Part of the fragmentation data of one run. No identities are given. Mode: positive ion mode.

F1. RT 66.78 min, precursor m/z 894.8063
peakList <- data.frame(mass = c(95.085, 184.072, 597.482),
  abundance = c(5.4, 100.0, 5.3))

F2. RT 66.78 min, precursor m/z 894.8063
peakList <- data.frame(mass = c(577.570, 578.560, 579.628, 594.570, 595.549, 596.533, 597.518, 598.606, 599.580, 601.561, 613.631, 619.556, 620.592, 621.563, 639.553, 859.789, 876.994, 877.797),
  abundance = c(57.9, 23.9, 28.4, 15.3, 19.8, 16.8, 38.9, 13.4, 24.0, 11.4, 23.4, 10.4, 39.4, 45.1, 35.3, 13.8, 13.4, 100.0))

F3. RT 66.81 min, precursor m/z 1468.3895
peakList <- data.frame(mass = c(683.653, 785.555, 833.553, 851.487, 863.325, 864.552, 867.736, 869.562, 998.012, 1102.173, 1188.817, 1378.249, 1424.349, 1432.677),
  abundance = c(39.4, 28.1, 11.9, 55.4, 20.3, 13.3, 18.4, 37.6, 36.8, 67.4, 48.0, 17.2, 100.0, 27.8))

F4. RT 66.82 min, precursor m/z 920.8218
peakList <- data.frame(mass = c(575.649, 577.636, 593.400, 603.661, 605.557, 618.621, 619.581, 620.699, 621.652, 637.555, 639.700, 641.541, 835.820, 838.760, 857.878, 875.808, 902.818, 903.808),
  abundance = c(33.0, 98.6, 72.7, 96.7, 26.9, 18.9, 100.0, 24.3, 25.0, 16.7, 21.9, 14.3, 44.9, 27.4, 20.3, 18.0, 25.6, 27.1))

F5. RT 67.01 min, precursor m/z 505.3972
peakList <- data.frame(mass = c(221.202, 253.059, 280.988, 282.049, 283.007, 342.957, 417.187, 429.395, 431.416, 435.477, 445.452, 446.938, 459.533, 460.298, 470.802, 487.375, 488.310, 489.136),
  abundance = c(9.0, 7.5, 35.0, 17.0, 29.2, 6.0, 21.0, 5.9, 6.5, 7.2, 14.4, 9.4, 11.5, 11.4, 4.8, 100.0, 11.7, 4.8))

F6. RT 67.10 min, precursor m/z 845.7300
peakList <- data.frame(mass = c(517.439, 546.498, 547.505, 548.527, 549.511, 550.521, 572.476, 573.542, 574.513, 589.502, 600.577, 601.574, 602.526, 617.593, 645.619, 810.791, 827.857, 828.763),
  abundance = c(10.3, 10.5, 16.6, 15.4, 12.8, 7.4, 7.3, 14.0, 12.5, 20.5, 7.5, 9.1, 10.7, 11.7, 9.7, 10.3, 12.5, 100.0))

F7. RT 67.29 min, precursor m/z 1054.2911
peakList <- data.frame(mass = c(149.044, 221.083, 222.083, 225.042, 239.094, 281.050, 282.050, 285.008, 299.060, 300.061, 341.016, 342.017, 344.974, 355.068, 356.069, 359.027, 360.028, 415.034),
  abundance = c(76.4, 76.4, 21.6, 58.8, 37.7, 60.0, 23.7, 38.9, 77.8, 28.8, 36.7, 18.7, 17.3, 100.0, 49.6, 65.6, 26.4, 29.1))

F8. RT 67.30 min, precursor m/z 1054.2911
peakList <- data.frame(mass = c(149.044, 167.055, 221.083, 225.042, 239.094, 266.998, 281.050, 285.009, 299.061, 326.964, 341.016, 344.975, 355.068, 359.027, 400.983, 415.035, 418.993, 429.087),
  abundance = c(61.8, 14.3, 72.7, 48.4, 33.3, 4.6, 51.6, 36.2, 75.9, 4.3, 36.7, 16.6, 100.0, 57.8, 13.1, 29.1, 7.2, 10.5))

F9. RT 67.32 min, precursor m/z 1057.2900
peakList <- data.frame(mass = c(149.044, 167.054, 221.083, 222.083, 225.042, 239.093, 281.050, 282.050, 285.008, 286.008, 299.060, 300.061, 301.057, 341.016, 355.068, 356.069, 359.027, 360.027),
  abundance = c(100.0, 20.9, 71.3, 21.5, 61.9, 35.8, 48.3, 24.9, 47.3, 24.2, 65.6, 33.3, 23.2, 20.2, 28.3, 20.3, 36.1, 23.4))

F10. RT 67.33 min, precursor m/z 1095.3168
peakList <- data.frame(mass = c(471.394, 655.325, 711.423, 742.177, 750.555, 771.895, 837.627, 902.786, 991.714, 1007.931, 1023.272, 1034.135, 1036.021, 1036.880, 1060.850, 1068.450, 1078.098, 1078.940),
  abundance = c(15.5, 15.0, 20.9, 23.2, 29.4, 17.4, 23.0, 26.6, 16.1, 21.0, 15.5, 25.5, 23.7, 28.0, 23.5, 34.5, 100.0, 56.5))

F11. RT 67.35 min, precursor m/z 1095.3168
peakList <- data.frame(mass = c(569.575, 604.678, 693.778, 755.770, 849.833, 868.222, 899.211, 933.112, 937.122, 949.781, 952.109, 981.218, 989.102, 997.225, 1035.791, 1052.217, 1077.309, 1078.260),
  abundance = c(27.5, 33.5, 27.6, 37.6, 72.6, 37.4, 45.2, 36.3, 36.2, 35.4, 40.8, 39.6, 38.5, 27.0, 100.0, 53.8, 95.1, 64.3))

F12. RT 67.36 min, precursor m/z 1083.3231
peakList <- data.frame(mass = c(289.751, 341.068, 355.151, 356.073, 429.278, 504.265, 603.607, 801.641, 810.864, 828.047, 880.995, 971.943, 998.973, 1025.146, 1037.253, 1038.437, 1065.082, 1066.608),
  abundance = c(21.4, 19.3, 58.2, 20.4, 26.1, 23.2, 19.1, 17.6, 26.1, 19.8, 20.8, 22.4, 21.9, 31.6, 29.8, 16.7, 100.0, 29.7))

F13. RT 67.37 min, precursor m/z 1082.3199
peakList <- data.frame(mass = c(281.040, 355.126, 429.089, 503.119, 577.197, 715.276, 818.888, 889.987, 994.060, 997.980, 1020.083, 1022.490, 1036.997, 1037.917, 1040.033, 1064.171, 1064.930, 1065.827),
  abundance = c(12.7, 43.7, 18.9, 16.3, 10.6, 9.7, 10.5, 13.7, 18.3, 14.3, 12.9, 27.8, 8.9, 9.6, 9.2, 100.0, 32.8, 11.5))

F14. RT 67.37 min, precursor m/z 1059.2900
peakList <- data.frame(mass = c(149.044, 221.083, 222.083, 223.079, 225.042, 239.094, 281.050, 283.047, 299.061, 300.061, 301.057, 355.068, 356.069, 357.066, 358.066, 359.030, 360.028, 361.025),
  abundance = c(100.0, 93.1, 42.8, 41.4, 66.5, 37.8, 43.1, 38.3, 65.5, 46.5, 54.5, 58.0, 62.0, 79.2, 52.9, 37.5, 34.9, 51.2))

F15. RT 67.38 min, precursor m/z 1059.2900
peakList <- data.frame(mass = c(281.046, 282.039, 283.039, 284.010, 343.007, 355.100, 356.087, 357.071, 358.057, 359.082, 429.130, 430.100, 431.110, 432.134, 504.168, 505.142, 506.141, 507.145),
  abundance = c(43.6, 33.9, 40.5, 19.2, 17.9, 60.5, 66.0, 100.0, 53.6, 28.6, 18.5, 27.2, 45.7, 32.3, 24.9, 33.3, 31.9, 20.3))

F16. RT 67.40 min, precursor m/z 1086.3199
peakList <- data.frame(mass = c(399.104, 431.198, 460.157, 517.397, 825.801, 851.942, 923.840, 924.908, 998.514, 999.407, 1001.628, 1011.856, 1026.197, 1041.259, 1050.229, 1067.990, 1068.730, 1069.645),
  abundance = c(46.6, 31.8, 52.5, 33.6, 35.3, 55.2, 42.0, 33.0, 64.3, 37.4, 32.6, 35.9, 100.0, 61.4, 30.7, 77.3, 54.7, 34.3))

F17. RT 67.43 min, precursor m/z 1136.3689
peakList <- data.frame(mass = c(509.340, 761.614, 823.061, 837.788, 857.006, 861.794, 950.068, 973.797, 1003.942, 1049.297, 1053.785, 1075.380, 1076.068, 1077.173, 1078.152, 1100.102, 1118.035, 1119.181),
  abundance = c(16.0, 14.4, 16.0, 17.9, 11.7, 10.0, 13.8, 31.9, 9.9, 15.4, 10.0, 13.3, 12.8, 35.7, 30.1, 25.6, 100.0, 61.5))

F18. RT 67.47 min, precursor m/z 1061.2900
peakList <- data.frame(mass = c(149.044, 151.041, 167.054, 221.083, 222.084, 223.080, 225.042, 227.037, 239.093, 281.050, 283.047, 285.008, 287.004, 299.060, 300.060, 301.058, 357.065, 361.025),
  abundance = c(100.0, 61.3, 34.0, 55.9, 37.7, 51.7, 48.8, 35.5, 35.2, 32.7, 41.6, 31.7, 61.4, 39.2, 46.0, 74.1, 44.5, 47.5))

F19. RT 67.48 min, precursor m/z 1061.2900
peakList <- data.frame(mass = c(280.976, 282.028, 283.004, 283.994, 355.066, 356.047, 357.059, 358.021, 359.038, 360.047, 431.100, 432.104, 433.066, 505.119, 506.091, 507.094, 1044.190, 1061.302),
  abundance = c(7.5, 8.8, 13.5, 7.8, 9.7, 14.4, 27.2, 17.4, 13.6, 6.6, 10.4, 11.1, 10.0, 7.7, 8.5, 8.0, 7.4, 100.0))

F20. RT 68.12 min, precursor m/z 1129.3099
peakList <- data.frame(mass = c(149.044, 167.054, 221.083, 225.042, 239.093, 281.050, 285.008, 299.061, 300.061, 341.016, 344.976, 355.068, 356.069, 357.067, 359.027, 360.027, 361.025, 415.033),
  abundance = c(100.0, 18.2, 92.9, 75.8, 45.1, 61.5, 48.8, 80.0, 21.2, 40.6, 16.8, 91.3, 36.4, 28.3, 68.8, 26.9, 28.8, 18.2))

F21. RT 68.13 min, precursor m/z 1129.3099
peakList <- data.frame(mass = c(149.044, 167.054, 221.083, 222.083, 225.042, 239.094, 281.050, 285.008, 299.061, 300.061, 341.017, 342.017, 355.068, 356.069, 359.027, 360.028, 415.036, 429.087),
  abundance = c(90.3, 22.0, 100.0, 22.3, 65.3, 46.1, 59.7, 43.4, 74.4, 27.6, 51.9, 19.6, 92.5, 49.8, 77.1, 34.7, 23.4, 21.7))

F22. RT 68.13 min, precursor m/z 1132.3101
peakList <- data.frame(mass = c(149.044, 221.083, 222.084, 223.080, 225.042, 239.093, 281.049, 282.050, 285.008, 299.061, 300.061, 341.016, 355.068, 356.069, 357.066, 359.027, 360.027, 361.025),
  abundance = c(100.0, 80.9, 29.1, 29.0, 59.2, 46.6, 48.0, 26.5, 42.8, 64.8, 31.1, 31.2, 65.5, 49.9, 51.3, 46.3, 36.4, 45.1))

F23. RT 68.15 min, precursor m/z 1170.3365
peakList <- data.frame(mass = c(571.494, 615.612, 632.497, 661.803, 770.492, 858.818, 877.063, 919.977, 929.035, 1017.093, 1045.600, 1072.072, 1083.085, 1115.142, 1127.168, 1127.813, 1153.192, 1154.436),
  abundance = c(29.1, 54.9, 38.4, 66.2, 42.2, 27.4, 29.8, 41.9, 61.1, 32.0, 26.8, 71.9, 34.5, 94.9, 58.8, 37.8, 77.1, 100.0))

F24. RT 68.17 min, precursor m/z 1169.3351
peakList <- data.frame(mass = c(550.409, 579.459, 673.561, 820.531, 838.016, 867.840, 911.492, 943.690, 970.138, 997.863, 1017.333, 1039.099, 1049.992, 1084.776, 1090.108, 1123.184, 1133.657, 1137.145),
  abundance = c(35.3, 49.7, 31.1, 65.1, 59.7, 49.2, 47.7, 48.3, 87.3, 37.9, 40.6, 100.0, 44.3, 89.7, 59.2, 90.6, 60.7, 92.3))

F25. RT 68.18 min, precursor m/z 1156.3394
peakList <- data.frame(mass = c(355.087, 355.941, 377.367, 430.229, 503.104, 536.286, 799.886, 849.838, 969.132, 991.200, 1061.893, 1066.938, 1091.948, 1096.841, 1098.903, 1103.063, 1139.184, 1140.075),
  abundance = c(23.7, 51.5, 36.3, 50.5, 26.8, 34.4, 35.0, 25.0, 25.2, 28.7, 42.8, 23.1, 26.0, 29.1, 32.8, 44.0, 100.0, 30.3))

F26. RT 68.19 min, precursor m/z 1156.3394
peakList <- data.frame(mass = c(355.141, 429.158, 491.239, 651.444, 917.036, 926.442, 1026.419, 1060.839, 1066.378, 1091.009, 1096.027, 1098.090, 1101.779, 1103.248, 1111.626, 1120.764, 1138.049, 1139.175),
  abundance = c(63.5, 67.2, 26.7, 21.6, 24.4, 24.9, 42.1, 22.1, 20.6, 41.4, 30.3, 23.0, 23.6, 22.0, 39.1, 100.0, 68.2, 66.0))

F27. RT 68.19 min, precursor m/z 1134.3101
peakList <- data.frame(mass = c(124.098, 149.044, 221.083, 223.081, 225.044, 233.280, 282.049, 283.050, 299.059, 300.061, 343.015, 355.066, 356.064, 357.064, 358.069, 360.024, 361.024, 581.764),
  abundance = c(43.2, 88.5, 100.0, 46.7, 84.1, 43.6, 44.0, 48.4, 44.4, 65.5, 54.7, 57.8, 41.8, 89.9, 55.3, 66.7, 54.7, 42.1))

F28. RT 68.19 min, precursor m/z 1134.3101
peakList <- data.frame(mass = c(281.020, 283.006, 341.057, 342.070, 343.012, 343.991, 355.061, 356.075, 357.065, 358.054, 359.070, 429.095, 430.109, 431.114, 432.092, 433.081, 505.139, 507.135),
  abundance = c(24.7, 30.7, 22.4, 22.1, 34.9, 22.4, 53.1, 54.1, 90.5, 50.9, 33.7, 39.2, 48.5, 100.0, 65.5, 55.3, 28.5, 25.5))

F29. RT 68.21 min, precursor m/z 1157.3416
peakList <- data.frame(mass = c(280.945, 355.113, 356.091, 399.225, 400.295, 429.172, 571.593, 839.926, 844.271, 884.613, 887.781, 975.122, 1042.020, 1080.125, 1092.533, 1113.783, 1140.755, 1142.129),
  abundance = c(30.4, 27.1, 55.8, 43.4, 24.1, 37.9, 45.9, 31.7, 29.8, 21.0, 31.0, 35.1, 23.1, 27.2, 26.2, 26.2, 100.0, 24.9))

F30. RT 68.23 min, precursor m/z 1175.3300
peakList <- data.frame(mass = c(281.150, 341.187, 429.047, 541.551, 558.473, 571.598, 655.571, 867.752, 895.142, 908.145, 937.977, 940.906, 1002.762, 1120.068, 1157.349, 1158.235, 1159.065, 1166.862),
  abundance = c(34.1, 42.0, 46.4, 38.9, 30.6, 49.7, 28.8, 29.4, 45.9, 49.2, 35.7, 42.2, 38.9, 42.0, 100.0, 45.5, 30.4, 45.4))

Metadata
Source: Mus musculus
Instrument: LTQ Orbitrap Velos
Material: lung
Method: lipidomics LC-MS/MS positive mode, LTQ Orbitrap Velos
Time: 1 days
Study: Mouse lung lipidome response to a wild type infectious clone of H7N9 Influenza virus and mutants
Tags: omics, lipidomics, H7N9
